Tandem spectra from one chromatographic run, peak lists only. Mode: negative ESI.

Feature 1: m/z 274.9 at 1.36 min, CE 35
strong (>30%): 254.3 232.3 234.3 170.3 230.5 214.4 210.4
medium (5-30%): 256.4 142.3 186.4 190.7 160.3 162.5 206.2 146.3 120.3 159.2 228.8 170.9 132.1 246.8 116.1

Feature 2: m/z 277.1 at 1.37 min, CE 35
strong (>30%): 192.4 256.3 236.4
medium (5-30%): 213.4 216.3 164.5 257.9 212.3 228.3 232.4 178.5 168.5 212.6 112.6 190.4 132.4 155.6 277.5 208.1 214.1
weak (<5%): 152.2 248.2

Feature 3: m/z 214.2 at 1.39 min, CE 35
strong (>30%): 155.3
medium (5-30%): 156.5 214.3

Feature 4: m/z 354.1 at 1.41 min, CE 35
strong (>30%): 333.4 180.1 317.6
medium (5-30%): 183.3 305.4 243.3 269.3 335.3 313.4 116.2 267.1 138.9 249.1 139.8 278.1
weak (<5%): 335.7 310.7

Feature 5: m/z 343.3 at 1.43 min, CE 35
strong (>30%): 302.5 322.4
medium (5-30%): 282.4 258.3 238.4 296.6 234.4 306.8 214.5 218.3 298.3 343.5 198.2 194.4 323.6 262.5 112.2 146.2 314.3 110.0 242.2 324.9

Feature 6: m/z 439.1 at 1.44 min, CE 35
strong (>30%): 398.5 314.4 418.5 374.3 338.3
medium (5-30%): 302.4 358.5 378.3 310.6 342.4 293.8 312.4 308.2 332.5 334.6 390.4 322.5 130.4 319.6 394.5 318.3 326.4

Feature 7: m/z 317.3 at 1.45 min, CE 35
strong (>30%): 112.3 221.2 261.2
medium (5-30%): 276.3 236.0 218.6 198.3 222.1 184.5 263.1 212.6 276.8 296.4
weak (<5%): 149.1 214.3 232.5

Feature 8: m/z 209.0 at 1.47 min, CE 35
strong (>30%): 172.5
medium (5-30%): 156.3
weak (<5%): 142.3 180.3 144.4 188.4 163.2 118.3 140.3 150.3

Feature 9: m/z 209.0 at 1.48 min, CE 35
strong (>30%): 172.5
medium (5-30%): 142.3 150.3 188.4 144.4
weak (<5%): 209.2 180.4 110.3 148.3

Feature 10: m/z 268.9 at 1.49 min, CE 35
strong (>30%): 152.3 150.2
medium (5-30%): 207.9 210.1
weak (<5%): 208.9

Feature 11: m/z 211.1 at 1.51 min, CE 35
strong (>30%): 172.4 152.2 142.4 182.3
medium (5-30%): 150.2 173.3 122.2 166.5 170.1 153.0 155.4 174.2 155.8 164.4 190.3 125.3 191.1 150.9
weak (<5%): 183.0 138.4 170.4 126.0

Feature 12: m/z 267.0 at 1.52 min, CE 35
strong (>30%): 150.1 134.4
medium (5-30%): 208.2
weak (<5%): 151.0

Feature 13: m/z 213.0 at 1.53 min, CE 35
strong (>30%): 197.4 168.4
medium (5-30%): 197.8 198.4 152.3 169.0 126.5 127.4 192.5 144.4 154.2 100.1
weak (<5%): 136.8 110.4

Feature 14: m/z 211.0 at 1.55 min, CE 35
strong (>30%): 152.1 142.3 170.4 150.1 172.4 182.2
medium (5-30%): 164.6 138.4 162.2 153.1 156.3 192.4 134.5 166.2 125.5 182.6 164.2 138.0 180.3
weak (<5%): 175.3

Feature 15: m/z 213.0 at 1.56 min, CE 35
strong (>30%): 197.4 168.3
medium (5-30%): 127.4 172.4 169.1 198.2 126.4 154.4 213.3 110.4 128.0 197.8
weak (<5%): 170.3

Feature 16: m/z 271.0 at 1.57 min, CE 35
strong (>30%): 212.4 152.3 154.4
medium (5-30%): 210.0
weak (<5%): 271.2

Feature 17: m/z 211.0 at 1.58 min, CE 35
strong (>30%): 172.5 152.3 142.4 170.5 174.1 190.3 192.4
medium (5-30%): 138.3 166.2 182.3 150.3 153.1 164.5 114.3 140.2 148.7 116.2 146.3 162.6 173.2
weak (<5%): 180.2 157.2

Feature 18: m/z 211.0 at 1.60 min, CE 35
strong (>30%): 172.4 142.3 152.3 192.3 174.3 190.3 153.0
medium (5-30%): 166.3 114.2 182.4 170.6 150.2 175.5 154.5 148.5 156.6 174.9 182.9 167.1
weak (<5%): 147.9 116.1

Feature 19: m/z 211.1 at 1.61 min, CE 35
strong (>30%): 172.4 174.4 142.4 192.4
medium (5-30%): 152.3 164.5 114.3 166.4 170.3 190.3 182.4 150.5 173.3 169.7 148.5
weak (<5%): 183.1 167.0 190.9 156.1

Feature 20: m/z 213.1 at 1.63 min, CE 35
strong (>30%): 168.2 197.4
medium (5-30%): 126.4 152.2 168.8 192.4 144.3 149.2 150.5 213.3 194.4 184.5
weak (<5%): 154.0

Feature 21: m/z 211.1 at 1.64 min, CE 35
strong (>30%): 174.3 172.5 192.2 142.4
medium (5-30%): 211.2 130.4 166.6 116.4 190.4 152.6 156.7 164.6 193.2 114.4
weak (<5%): 143.3 148.6 169.9 104.3 175.0 182.2

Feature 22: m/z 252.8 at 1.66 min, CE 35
strong (>30%): 214.5 174.3 184.4 192.7 232.4 208.7
medium (5-30%): 166.2 180.6 206.3 114.2 224.5 234.3 116.3 212.7 234.8 204.5 110.4 168.2 192.0 231.8 188.1
weak (<5%): 206.8

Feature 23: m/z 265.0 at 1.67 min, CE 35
strong (>30%): 114.3 112.2
medium (5-30%): 216.9 158.2 172.5 246.4 148.4 216.5 218.4 216.0 113.7 200.2 162.6 154.3 244.2 224.7 228.7
weak (<5%): 109.4 206.7 222.5

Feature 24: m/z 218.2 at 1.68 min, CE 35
strong (>30%): 171.4
medium (5-30%): 155.4
weak (<5%): 109.3 156.2

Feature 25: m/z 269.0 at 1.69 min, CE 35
strong (>30%): 180.7 228.3 206.5 248.4
medium (5-30%): 208.1 220.2 156.4 114.1 136.4 200.4 222.3 162.4 250.3 154.4 220.5 167.2 174.6 188.5 108.0 155.4 118.1 158.3

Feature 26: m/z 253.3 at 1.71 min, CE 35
strong (>30%): 214.5 174.3 208.6 234.2 232.4
medium (5-30%): 206.7 164.4 140.3 150.2 178.3 156.4 174.9 190.9 138.3 192.3 195.3
weak (<5%): 146.3 180.2 182.4 194.5 117.2

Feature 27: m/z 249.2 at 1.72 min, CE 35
strong (>30%): 202.4 112.3
medium (5-30%): 186.2 158.4 204.5 115.2

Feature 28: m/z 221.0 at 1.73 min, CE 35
strong (>30%): 148.4 154.2 202.4
medium (5-30%): 114.4 192.2 200.4 158.3 116.2 180.8

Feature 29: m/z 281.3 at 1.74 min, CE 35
strong (>30%): 174.4 234.5
medium (5-30%): 260.4 262.3 164.4 144.5 168.3 220.3 218.4 114.4 206.4 208.1 252.4
weak (<5%): 208.5 281.6 176.3 192.6 148.4 253.0 201.2 240.1 236.1

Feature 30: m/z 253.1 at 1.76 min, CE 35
strong (>30%): 174.3 234.3 214.5 208.4 232.3 206.5 120.4 194.4
medium (5-30%): 190.5 165.1 174.8 192.6 128.5 178.3 168.4 180.5 179.0 204.4 224.7 188.4 166.1 164.2

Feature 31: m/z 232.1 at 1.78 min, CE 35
strong (>30%): 185.4 163.5
medium (5-30%): 146.4 139.4 157.4 111.4
weak (<5%): 129.2 115.3 147.2 113.3 203.5 173.4 156.7 167.1

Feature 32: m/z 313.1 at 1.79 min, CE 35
strong (>30%): 268.4
medium (5-30%): 118.3 188.2 204.5 272.3 250.4 313.5 170.5 232.5 154.6 294.2 120.5 172.3 226.4 244.5 148.6 280.3
weak (<5%): 266.6 269.2 292.2 134.9 208.1

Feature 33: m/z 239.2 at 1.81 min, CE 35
strong (>30%): 164.3 194.5 126.4
medium (5-30%): 170.4 102.1 164.8 174.4 220.4 166.3 192.6 195.6 218.3 150.4 178.4 122.1 179.0 156.7 148.5 155.0 148.0 134.2
weak (<5%): 198.8

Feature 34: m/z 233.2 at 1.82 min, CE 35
strong (>30%): 186.5 158.4 164.2
medium (5-30%): 114.2 187.2 145.1 214.2 130.3 212.4 159.1 172.3 140.4 166.3 124.6 142.3 204.3

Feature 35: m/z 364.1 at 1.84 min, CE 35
strong (>30%): 317.6 114.3 186.7
medium (5-30%): 118.3 113.3 199.9 144.4 333.8 345.3 303.6 162.3 343.5 190.4 303.3 170.3 171.1 219.4 295.4 267.7 335.5
weak (<5%): 164.5

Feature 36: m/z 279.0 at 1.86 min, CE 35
strong (>30%): 218.5 260.4 258.2 238.4
medium (5-30%): 174.3 230.4 210.4 166.3 198.4 190.5 196.5 206.3 214.3 188.5 192.4 234.8 114.3 234.2
weak (<5%): 158.1 250.1 194.2 246.3

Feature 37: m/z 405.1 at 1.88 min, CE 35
strong (>30%): 344.4 240.4 384.4 320.4 199.1 260.3 300.4 364.6
medium (5-30%): 185.9 324.4 280.5 241.2 386.3 301.5 366.4 340.3 248.3 272.0 114.4 122.0 304.4 222.4

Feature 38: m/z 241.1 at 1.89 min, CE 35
strong (>30%): 222.4 196.5 172.3 178.4 220.4 116.3 132.4 130.2
medium (5-30%): 176.4 156.2 180.3 152.5 154.5 164.7 136.2 154.0 150.3 194.2 166.2
weak (<5%): 223.2 167.0 221.1

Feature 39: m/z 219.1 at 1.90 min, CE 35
strong (>30%): 172.4
medium (5-30%): 156.3 171.5 198.4 155.5 154.3 200.5
weak (<5%): 130.4 110.2 178.3 174.5 177.2

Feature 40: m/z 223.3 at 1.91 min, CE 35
strong (>30%): 202.4 194.4 178.4 182.5 116.4 165.2 122.5
medium (5-30%): 195.2 223.4 154.3 150.2 176.4 155.3 156.3 148.4 205.2 166.0 120.4 162.9 183.3 203.0

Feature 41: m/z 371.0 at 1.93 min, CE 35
strong (>30%): 330.4 310.4 350.5 266.3 326.6 302.6 322.6
medium (5-30%): 352.5 306.6 226.3 246.5 311.3 120.0 290.3 244.3 304.1 166.3 134.2 324.5 128.4 324.9 118.2

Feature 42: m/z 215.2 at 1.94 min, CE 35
strong (>30%): 156.4 215.3 155.4
medium (5-30%): 152.5 157.4 170.5 153.5 154.3 194.2
weak (<5%): 174.1

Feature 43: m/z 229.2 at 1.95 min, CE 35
strong (>30%): 166.4 184.6 164.3 167.3
medium (5-30%): 141.1 182.3 185.2 210.6 180.5 200.4 208.3 112.3 160.6
weak (<5%): 138.3 142.3 192.3

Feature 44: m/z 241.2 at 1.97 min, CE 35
strong (>30%): 196.6 220.4
medium (5-30%): 132.3 154.3 130.3 222.4 176.4 132.9 160.3 116.1 150.4 156.5 124.2 155.4 192.4 107.2 128.4 221.3
weak (<5%): 179.0

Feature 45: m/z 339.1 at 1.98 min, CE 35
strong (>30%): 165.3
medium (5-30%): 171.4 298.3
weak (<5%): 290.1 318.3 278.5 133.3 172.0 162.3 155.1 178.5 214.0

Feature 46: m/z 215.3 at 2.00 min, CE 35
strong (>30%): 156.4 155.5
medium (5-30%): 215.6 194.4 154.3 170.4
weak (<5%): 157.9 134.1

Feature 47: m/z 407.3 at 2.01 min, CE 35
strong (>30%): 346.5 386.4 306.4 366.4 302.4
medium (5-30%): 322.4 300.7 318.2 326.3 294.1 360.6 388.3 266.5 164.4 282.3 262.2 298.2 182.1 292.3 342.5 389.5 104.3

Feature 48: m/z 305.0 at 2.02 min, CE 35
strong (>30%): 216.4 244.5 264.3 220.6 276.5 154.3 128.4 258.5 284.3 227.3 240.4 202.4 236.5
medium (5-30%): 286.5 192.1 305.3 245.3 224.0 196.5 256.2 130.3 181.9

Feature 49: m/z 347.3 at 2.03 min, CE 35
strong (>30%): 306.3 326.6
medium (5-30%): 328.8 300.4 278.3 210.3 196.7 302.6 298.1 156.4 282.6 112.2 186.4 206.5 258.3 171.2 246.5 266.4 242.5 222.4 172.4 230.1

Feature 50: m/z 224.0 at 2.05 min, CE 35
strong (>30%): 185.4
medium (5-30%): 205.5 195.5 183.3 151.3 203.3 179.4 165.3 141.4 167.4 179.9
weak (<5%): 162.2 208.7 208.1 119.9 155.2 159.6 187.3 111.2

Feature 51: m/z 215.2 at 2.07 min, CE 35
strong (>30%): 156.4 155.5 157.2

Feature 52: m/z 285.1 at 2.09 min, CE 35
strong (>30%): 264.4 244.4 256.4 216.3 220.4 204.5 182.3 180.3 194.5 154.4 198.4 266.6 128.3 222.7
medium (5-30%): 238.5 168.3 196.9 200.2 200.8 226.1 196.0 192.8

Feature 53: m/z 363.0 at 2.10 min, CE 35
strong (>30%): 342.5 322.4 302.4 300.4 276.2
medium (5-30%): 316.6 282.5 258.3 344.2 298.4 234.6 238.6 214.5 294.3 324.5 278.4 158.4 160.3 246.3 194.4 232.5 318.1

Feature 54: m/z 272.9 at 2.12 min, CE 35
strong (>30%): 226.5 232.4 252.3 182.6 228.7 254.5 168.4 188.6
medium (5-30%): 152.4 212.7 208.4 204.2 228.2 170.3 148.5 192.4 142.2 186.2 210.2 124.1 253.8 212.2

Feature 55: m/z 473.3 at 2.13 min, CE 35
strong (>30%): 456.8 204.5 442.8
medium (5-30%): 457.6 266.6
weak (<5%): 458.4 414.8

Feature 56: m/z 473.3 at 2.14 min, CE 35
strong (>30%): 204.5 266.5 456.7
medium (5-30%): 442.8 457.7

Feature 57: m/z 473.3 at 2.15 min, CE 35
strong (>30%): 456.7 266.6 457.6
medium (5-30%): 204.4 442.6 204.8 400.6
weak (<5%): 440.9

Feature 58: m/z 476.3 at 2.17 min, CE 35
strong (>30%): 278.6 302.6
medium (5-30%): 459.5 268.2 429.7

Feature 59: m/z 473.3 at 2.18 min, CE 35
strong (>30%): 456.7 266.4 204.4

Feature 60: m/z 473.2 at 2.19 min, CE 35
strong (>30%): 266.5

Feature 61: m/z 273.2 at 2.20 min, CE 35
strong (>30%): 232.4 168.4 252.3 188.4 170.3 208.3 226.5 212.3 186.4
medium (5-30%): 228.5 192.2 210.5 142.1 143.3 166.3 273.6 180.3 180.9 253.0 213.2 273.0 157.2

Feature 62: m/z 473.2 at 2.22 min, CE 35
strong (>30%): 266.5

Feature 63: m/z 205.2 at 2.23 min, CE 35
strong (>30%): 120.3 164.4 116.2 158.3 184.4 144.4 160.1
medium (5-30%): 140.4 148.4 136.3 176.2 125.1 165.1 184.9 169.0 128.4 156.5 186.3
weak (<5%): 102.1 177.1 161.8

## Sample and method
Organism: Mus musculus
Instrument: ABI Sciex 5500 QTrap
Preparation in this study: Lens homogenized in PBS, chloroform/methanol extraction with NaCl phase separation, dried organic phase reconstituted in chloroform/methanol; reversed-phase C18 LC, negative mode on ABI Sciex 5500 QTrap (EMS with IDA, precursor scans).
Study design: Lipidomics of mouse embryonic lenses at E18.5 comparing Gpx4 knockout with wild type to test how GPX4 loss affects phospholipids and oxidized phospholipids. Four pooled lens samples per genotype were each acquired with three scan types.
This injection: genotype: Gpx4 knockout; material: embryonic eye lens; method: EMS with IDA, negative mode, C18; time: embryonic day 18.5
Data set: Deficiency in glutathione peroxidase 4 (GPX4) results in abnormal lens development and newborn cataract
